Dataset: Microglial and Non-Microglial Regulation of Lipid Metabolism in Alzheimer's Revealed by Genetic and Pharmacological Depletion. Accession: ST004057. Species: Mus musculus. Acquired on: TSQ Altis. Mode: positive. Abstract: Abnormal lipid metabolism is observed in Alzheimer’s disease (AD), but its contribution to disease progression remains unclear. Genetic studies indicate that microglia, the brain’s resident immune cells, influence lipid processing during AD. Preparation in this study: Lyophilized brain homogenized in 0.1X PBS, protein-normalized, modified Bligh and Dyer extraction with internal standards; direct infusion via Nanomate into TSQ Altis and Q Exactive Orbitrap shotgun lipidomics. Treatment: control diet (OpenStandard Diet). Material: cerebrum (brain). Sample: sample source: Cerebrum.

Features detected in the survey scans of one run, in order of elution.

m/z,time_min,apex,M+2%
963.5,0.08,3.5e5,-
954.1,0.15,3.1e5,-
935.9,0.17,4.5e5,-
596.5,0.22,5.8e5,-
968.0,0.22,4.0e5,-
963.1,0.27,2.2e5,-
973.9,0.38,3.6e5,-
975.4,0.38,2.9e5,-
945.0,0.40,3.1e5,-
918.9,0.40,2.8e5,-
984.4,0.42,1.9e5,-
997.2,0.45,2.0e5,-
936.8,0.48,2.9e5,-
978.2,0.48,2.1e5,-
956.2,0.48,1.8e5,-
968.9,0.50,2.8e5,-
993.0,0.50,2.5e5,-
988.3,0.50,2.1e5,-
951.2,0.57,2.4e5,-
881.9,0.58,4.2e5,-
907.5,0.63,3.3e5,-
990.6,0.63,2.3e5,-
536.4,0.65,3.3e5,-
913.1,0.65,2.7e5,-
955.3,0.65,2.5e5,-
937.4,0.67,3.2e5,-
910.0,0.68,3.7e5,-
960.9,0.68,2.8e5,-
897.8,0.70,5.2e5,-
987.8,0.70,3.5e5,-
928.9,0.70,3.1e5,-
995.8,0.72,4.1e5,-
997.2,0.72,2.5e5,-
926.5,0.72,2.4e5,-
970.4,0.72,2.0e5,-
949.4,0.73,2.5e5,-
983.3,0.73,2.2e5,-
825.4,0.75,5.3e5,-
924.1,0.75,3.2e5,-
958.2,0.75,2.7e5,-
